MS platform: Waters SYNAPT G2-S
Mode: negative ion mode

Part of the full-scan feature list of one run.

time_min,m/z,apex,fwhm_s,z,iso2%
3.00,291.884,4.2e2,14,-,-
3.05,151.923,3.7e2,23,-,-
3.05,240.909,3.6e2,14,-,-
3.30,352.853,4.3e2,14,-,-
3.38,161.926,3.8e2,31,-,-
3.40,378.917,4.0e2,19,-,-
3.43,190.928,3.5e2,49,-,-
3.56,365.883,3.5e2,9,-,-
3.58,178.977,3.2e2,11,-,-
3.62,446.157,3.4e2,16,-,-
3.65,378.914,3.4e2,11,-,-
3.70,178.949,3.7e2,16,-,-
3.73,311.167,3.2e2,9,-,-
3.80,289.885,6.1e2,31,-,-
3.90,163.941,3.5e2,21,-,-
3.91,161.925,3.2e2,9,-,-
4.08,187.097,5.6e3,5,1,-
4.08,209.079,1.9e3,5,1,-
4.08,125.097,9.3e2,6,-,-
4.08,271.049,8.3e2,5,-,-
4.13,167.918,3.3e2,11,-,-
4.15,195.913,6.6e2,30,-,-
4.16,323.855,3.2e2,10,-,-
4.26,151.923,4.9e2,22,-,-
4.28,240.907,3.7e2,13,-,-
4.33,101.941,5.5e2,24,-,-
4.36,310.930,4.4e2,24,-,-
4.50,297.242,3.5e2,7,-,-
4.51,163.941,4.3e2,28,-,-
4.55,178.051,3.2e2,10,-,-
4.56,283.263,6.9e2,33,-,-
4.61,194.905,5.1e2,5,-,-
4.68,240.911,3.7e2,6,-,-
4.79,101.941,5.3e2,27,-,-
4.81,164.927,5.1e2,29,-,-
5.01,352.853,4.0e2,42,-,-
5.06,178.979,5.0e2,4,-,-
5.13,243.880,4.7e2,7,-,-
5.23,146.938,4.4e2,13,-,-
5.26,289.885,6.1e2,52,-,-
5.34,180.973,5.9e2,9,-,-
5.34,325.183,3.2e2,28,-,-
5.44,240.907,3.2e2,10,-,-
5.48,365.885,4.2e2,22,-,-
5.58,240.909,3.6e2,21,-,-
5.61,248.960,5.1e2,38,-,-
5.61,291.883,3.7e2,26,-,-
5.64,175.959,3.7e2,30,-,-
5.66,101.941,6.3e2,30,-,-
5.68,151.923,3.8e2,13,-,-
5.74,378.917,4.5e2,15,-,-
5.78,243.881,3.7e2,5,-,-
5.89,194.905,4.3e2,22,-,-
5.91,340.006,4.5e2,21,-,-
5.99,268.868,3.6e2,4,-,-
5.99,129.976,3.1e2,9,-,-
6.03,310.931,4.4e2,7,-,-
6.04,209.078,3.3e2,12,-,-
6.04,102.957,3.2e2,22,-,-
6.04,295.009,3.2e2,22,-,-
6.07,201.113,1.3e3,5,-,-
6.07,187.098,7.6e2,13,-,-
6.07,206.973,5.8e2,5,-,-
6.12,434.897,1.4e3,7,-,-
6.14,437.538,1.7e3,11,-,-
6.14,435.188,1.2e3,4,-,-
6.14,684.436,1.0e3,4,-,-
6.14,689.980,9.9e2,6,-,-
6.14,441.049,9.8e2,8,-,-
6.14,684.842,8.7e2,4,-,-
6.14,688.309,8.7e2,10,-,-
6.16,439.075,2.6e3,11,-,-
6.16,438.751,2.3e3,8,-,-
6.16,437.716,2.0e3,5,-,-
6.16,438.792,2.0e3,5,-,-
6.16,434.931,1.9e3,9,-,-
6.16,438.822,1.8e3,8,-,-
6.16,909.616,1.5e3,9,-,-
6.16,439.164,1.4e3,12,-,-
6.16,436.223,1.3e3,4,-,-
6.16,435.091,1.3e3,7,-,-
6.16,437.654,1.3e3,7,-,-
6.16,689.440,1.2e3,11,-,-
6.16,435.166,1.2e3,5,-,-
6.16,684.699,1.1e3,11,-,-
6.16,437.996,1.1e3,8,-,-
6.16,438.904,9.8e2,12,-,-
6.16,434.649,8.2e2,4,-,-
6.16,442.615,7.2e2,8,-,-
6.18,439.019,2.7e3,8,3,-
6.18,440.291,1.9e3,10,-,-
6.18,439.182,1.8e3,8,-,-
6.18,437.856,1.8e3,13,-,-
6.18,438.738,1.7e3,7,-,-
6.18,437.915,1.6e3,9,-,-
6.18,437.932,1.6e3,10,-,-
6.18,438.920,1.6e3,10,3,-
6.18,438.033,1.6e3,10,-,-
6.18,437.846,1.6e3,9,2,-
6.18,438.695,1.6e3,6,3,-
6.18,690.120,1.5e3,8,3,-
6.18,909.355,1.4e3,5,1,-
6.18,438.836,1.4e3,11,2,-
6.18,690.160,1.4e3,6,3,-
6.18,437.667,1.4e3,8,-,-
6.18,437.799,1.4e3,8,-,-
6.18,440.099,1.3e3,8,-,-
6.18,434.916,1.2e3,7,-,-
6.18,910.710,1.2e3,7,-,-
6.18,442.977,1.1e3,8,-,-
6.18,440.131,1.1e3,7,3,-
6.18,910.049,1.1e3,5,-,-
6.18,688.842,1.1e3,6,-,-
6.18,689.887,1.1e3,5,-,-
6.18,441.406,1.1e3,8,-,-
6.18,440.116,1.1e3,10,-,-
6.18,910.468,1.0e3,5,3,-
6.18,439.399,9.9e2,13,-,-
6.18,438.203,9.9e2,6,-,-
6.18,440.375,9.9e2,13,-,-
6.18,435.110,9.7e2,9,-,-
6.18,441.371,9.6e2,11,-,-
6.18,909.450,9.6e2,13,-,-
6.18,689.675,9.1e2,5,-,-
6.18,443.923,8.9e2,6,-,-
6.18,690.329,8.8e2,7,-,-
6.18,908.757,8.7e2,11,3,-
6.18,909.517,8.6e2,12,-,-
6.18,440.835,8.5e2,6,-,-
6.18,439.487,8.2e2,11,-,-
6.18,438.162,7.8e2,9,-,-
6.18,685.155,7.4e2,6,-,-
6.18,439.956,7.1e2,7,-,-
6.18,444.026,7.0e2,9,-,-
6.18,441.117,5.8e2,9,-,-
6.19,438.670,2.2e3,9,3,-
6.19,438.141,2.0e3,4,2,-
6.19,438.781,2.0e3,9,3,-
6.19,438.878,1.9e3,8,1,-
6.19,439.047,1.8e3,9,-,-
6.19,438.897,1.8e3,7,3,-
6.19,438.915,1.7e3,9,-,-
6.19,439.194,1.7e3,8,-,-
6.19,439.101,1.6e3,11,-,-
6.19,438.524,1.6e3,8,2,-
6.19,437.949,1.4e3,6,-,-
6.19,439.310,1.4e3,8,-,-
6.19,438.295,1.4e3,5,-,-
6.19,441.481,1.3e3,8,-,-
6.19,438.961,1.3e3,7,-,-
6.19,440.363,1.3e3,9,-,-
6.19,689.754,1.3e3,7,-,-
6.19,437.878,1.3e3,12,-,-
6.19,438.998,1.3e3,13,3,-
6.19,910.081,1.3e3,5,-,-
6.19,690.056,1.3e3,8,-,-
6.19,437.681,1.3e3,9,-,-
6.19,908.977,1.3e3,8,3,-
6.19,440.248,1.2e3,14,-,-
6.19,441.546,1.2e3,8,3,-
6.19,908.694,1.2e3,7,2,-
6.19,440.612,1.2e3,10,3,-
6.19,690.522,1.1e3,6,-,-
6.19,690.549,1.1e3,9,-,-
6.19,689.164,1.1e3,6,-,-
6.19,910.563,1.1e3,8,-,-
6.19,688.541,1.1e3,12,-,-
6.19,437.731,1.1e3,9,-,-
6.19,435.176,1.1e3,7,-,-
6.19,441.584,1.0e3,5,3,-
6.19,437.456,1.0e3,6,3,-
6.19,909.340,1.0e3,7,3,-
6.19,908.880,1.0e3,7,2,-
6.19,440.632,1.0e3,10,-,-
6.19,441.084,9.9e2,9,-,-
6.19,910.661,9.8e2,8,-,-
6.19,442.937,9.4e2,11,-,-
6.19,688.977,9.0e2,9,-,-
6.19,690.344,9.0e2,9,-,-
6.19,435.232,8.5e2,9,-,-
6.19,442.025,8.2e2,9,-,-
6.19,910.598,8.1e2,8,-,-
6.19,442.331,7.8e2,9,-,-
6.19,441.221,7.8e2,9,-,-
6.19,440.895,7.2e2,10,-,-
6.19,689.365,7.1e2,10,3,-
6.19,442.109,6.9e2,9,-,-
6.19,910.630,6.9e2,20,3,-
6.19,689.864,6.4e2,8,-,-
6.19,441.439,5.9e2,10,-,-
6.21,438.174,1.5e3,8,-,-
6.21,690.376,1.4e3,10,-,-
6.21,441.295,1.4e3,6,-,-
6.21,439.474,1.4e3,8,-,-
6.21,441.621,1.3e3,8,-,-
6.21,689.461,1.3e3,6,-,-
6.21,438.867,1.3e3,9,-,-
6.21,439.267,1.3e3,13,-,-
6.21,440.402,1.3e3,8,-,-
6.21,440.164,1.3e3,12,-,-
6.21,438.049,1.3e3,9,-,-
6.21,909.938,1.2e3,7,1,47
6.21,438.080,1.2e3,10,2,-
6.21,909.237,1.2e3,13,2,-
6.21,909.990,1.1e3,10,-,-
6.21,441.845,1.1e3,11,-,-
6.21,438.113,1.1e3,9,-,-
6.21,690.076,9.8e2,13,-,-
6.21,440.768,9.5e2,5,-,-
6.21,437.754,8.9e2,8,-,-
6.21,688.563,8.5e2,8,-,-
6.21,689.621,8.0e2,7,-,-
6.21,441.189,6.8e2,17,-,-
6.23,439.286,2.1e3,4,-,-
6.23,439.419,1.8e3,10,-,-
6.23,437.895,1.7e3,9,-,-
6.23,910.213,1.7e3,8,-,-
6.23,910.299,1.5e3,7,2,-
6.23,689.003,1.4e3,7,-,-
6.23,438.803,1.4e3,9,-,-
6.23,690.756,1.3e3,7,-,-
6.23,439.446,1.2e3,9,-,-
6.23,690.631,1.2e3,7,-,-
6.23,438.181,1.1e3,6,-,-
6.23,440.455,1.1e3,7,-,-
6.23,690.104,1.0e3,10,-,-
6.23,908.833,9.7e2,9,3,-
6.23,909.148,9.0e2,10,3,-
6.23,689.815,8.1e2,13,-,-
6.23,440.590,7.5e2,8,-,-
6.26,437.870,1.7e3,11,-,-
6.26,439.154,1.2e3,12,-,-
6.26,437.967,1.0e3,14,-,-
6.26,441.413,6.2e2,7,-,-
6.27,438.953,1.2e3,13,-,-
6.27,910.062,8.8e2,6,-,-
6.27,909.282,7.4e2,8,2,-
6.27,451.738,5.6e2,9,-,-
6.29,450.496,1.2e3,5,3,-
6.29,450.673,9.3e2,10,-,-
6.29,450.619,9.0e2,4,-,-
6.29,450.759,7.9e2,8,-,-
6.29,909.093,7.6e2,6,-,-
6.29,451.531,7.0e2,8,-,-
6.29,437.816,6.2e2,4,-,-
6.29,438.551,5.8e2,7,-,-
6.31,450.650,1.3e3,8,-,-
6.31,450.699,1.2e3,8,-,-
6.31,450.188,1.1e3,6,-,-
6.31,450.232,8.8e2,6,-,-
6.31,453.017,7.5e2,9,-,-
6.31,450.172,7.3e2,6,-,-
6.31,452.885,6.5e2,5,-,-
6.31,909.368,6.3e2,12,-,-
6.31,451.884,6.1e2,7,-,-
6.31,452.747,5.4e2,7,-,-
6.31,453.270,5.2e2,17,-,-
6.31,909.955,5.1e2,10,-,-
6.31,453.419,4.4e2,8,-,-
6.32,450.394,1.4e3,7,-,-
6.32,450.746,1.0e3,10,-,-
6.32,450.434,1.0e3,14,-,-
6.32,450.479,8.3e2,10,-,-
6.32,450.632,7.9e2,10,-,-
6.32,451.778,6.9e2,5,-,-
6.32,453.051,6.6e2,5,-,-
6.32,706.266,5.8e2,7,-,-
6.32,451.615,5.1e2,11,-,-
6.32,450.680,5.0e2,12,-,-
6.34,450.566,1.4e3,5,-,-
6.34,450.538,1.2e3,6,-,-
6.34,450.467,1.1e3,6,-,-
6.34,450.795,1.0e3,6,-,-
6.34,450.271,8.5e2,10,3,-
6.34,450.736,8.2e2,11,-,-
6.34,706.040,7.2e2,8,-,-
6.34,340.006,6.8e2,14,-,-
6.34,451.715,6.1e2,7,-,-
6.34,453.039,5.0e2,14,-,-
6.34,909.472,4.7e2,9,-,-
6.36,450.423,1.2e3,7,-,-
6.36,450.583,1.1e3,11,-,-
6.36,450.285,8.6e2,9,-,-
6.36,452.030,6.0e2,4,-,-
6.38,909.715,4.6e2,12,-,-
6.39,909.842,3.2e2,6,-,-
6.41,909.565,4.3e2,11,-,-
6.41,450.201,4.1e2,9,-,-
6.41,440.675,4.0e2,8,-,-
6.44,187.097,4.5e2,18,-,-
6.46,450.445,6.6e2,5,-,-
6.46,911.489,4.3e2,6,-,-
6.47,908.773,3.7e2,7,-,-
6.47,438.748,3.3e2,5,-,-
6.49,242.943,7.6e2,23,-,-
6.49,439.282,4.0e2,6,-,-
6.52,439.159,3.6e2,9,-,-
6.52,248.961,3.4e2,59,-,-
6.54,439.032,3.2e2,8,-,-
6.56,450.292,4.5e2,8,-,-
6.58,304.913,7.5e2,44,-,-
6.58,450.703,3.6e2,8,-,-
6.59,450.674,3.4e2,14,-,-
6.62,235.926,9.4e2,60,-,-
6.62,101.941,3.4e2,46,-,-
6.67,450.635,4.9e2,11,-,-
6.67,450.558,4.3e2,7,-,-
6.67,439.268,3.4e2,10,-,-
6.72,242.176,4.2e3,4,1,-
6.72,180.973,4.8e2,49,-,-
6.82,146.938,3.2e2,21,-,-
6.84,146.961,1.0e3,89,-,-
6.89,431.227,1.9e3,3,-,-
6.89,179.071,1.0e3,3,-,-
6.89,453.209,3.9e2,7,-,-
6.94,229.144,1.2e3,4,-,-
7.04,301.165,4.5e2,9,-,-
7.06,164.927,4.6e2,35,-,-
7.06,215.165,3.8e2,6,-,-
7.14,325.183,3.2e2,11,-,-
7.19,315.180,2.9e3,3,-,-
7.24,243.160,1.8e3,3,-,-
7.24,265.145,7.6e2,14,-,-
7.32,190.928,3.2e2,49,-,-
7.35,129.976,4.2e2,27,-,-
7.42,193.087,3.4e3,7,1,-
7.44,329.196,8.1e2,5,-,-
7.44,476.043,3.8e2,19,-,-
7.51,214.051,8.0e2,4,-,-
7.51,296.617,7.3e2,11,-,-
7.51,293.177,5.9e2,7,-,-
7.60,374.243,1.2e3,3,-,-
7.60,344.151,4.4e2,18,-,-
7.62,315.253,9.8e2,9,-,-
7.62,299.185,4.1e2,12,-,-
7.66,243.197,9.5e2,3,-,-
7.69,343.211,2.3e3,4,-,-
7.72,429.029,3.2e2,12,-,-
7.75,571.308,3.2e2,4,-,-
7.79,194.082,2.7e3,3,-,-
7.79,287.222,7.8e2,6,-,-
7.82,194.905,6.0e2,9,-,-
7.92,357.224,7.0e2,6,-,-
7.99,311.167,4.2e2,29,-,-
8.02,265.147,1.2e3,37,-,-
8.04,313.237,8.7e2,5,-,-
8.10,343.247,1.0e3,10,-,-
8.15,845.316,1.6e3,3,-,-
8.17,315.253,1.7e3,3,1,-
8.22,271.228,1.7e3,5,-,-
8.22,311.168,5.6e2,26,-,-
8.22,791.383,4.2e2,9,1,-
8.22,458.085,3.9e2,7,-,-
8.30,299.222,1.2e3,5,-,-
8.30,321.205,4.7e2,9,-,-
8.30,146.939,3.2e2,24,-,-
8.32,422.326,8.4e2,7,-,-
8.37,791.378,6.3e2,32,-,-
8.39,473.088,4.3e2,20,-,-
8.40,293.178,8.1e2,11,-,-
8.40,269.212,6.5e2,16,-,-
8.40,309.173,5.5e2,50,-,-
8.42,221.154,2.7e3,6,-,-
8.42,301.158,6.9e2,10,-,-
8.42,192.928,3.3e2,29,-,-
8.45,422.325,2.8e3,5,-,-
8.45,373.164,2.3e3,27,-,-
8.45,492.351,1.3e3,4,-,-
8.45,311.222,4.0e2,7,-,-
8.47,353.199,3.3e2,26,-,-
8.48,381.111,1.1e3,3,-,-
8.48,296.617,3.2e2,15,-,-
8.50,285.244,1.0e3,5,-,-
8.50,374.167,1.0e3,22,-,-
8.50,458.087,5.9e2,12,-,-
8.50,420.171,4.9e2,14,-,-
8.52,419.169,8.5e2,18,-,-
8.54,301.156,7.6e2,36,-,-
8.55,313.237,2.7e3,4,-,-
8.55,456.086,2.1e3,30,1,-
8.55,271.228,6.8e2,4,-,-
8.57,315.253,1.0e3,8,-,-
8.59,371.242,2.0e3,5,1,-
8.59,297.243,9.2e2,9,-,-
8.59,343.249,7.6e2,6,-,-
8.63,671.415,4.3e2,10,-,-
8.65,271.227,9.0e2,5,-,-
8.67,355.247,1.0e3,6,-,-
8.72,401.253,3.7e2,14,-,-
8.74,355.154,3.3e2,22,-,-
8.77,250.144,4.0e3,4,-,-
8.77,450.357,1.5e3,4,-,-
8.77,271.227,8.0e2,5,-,-
8.79,311.201,8.7e2,5,-,-
8.82,269.210,7.4e2,6,-,-
8.82,327.252,5.8e2,6,-,-
8.82,102.957,5.0e2,10,-,-
8.83,283.227,4.0e2,8,-,-
8.87,264.160,9.6e2,9,-,-
8.88,415.268,5.6e2,10,-,-
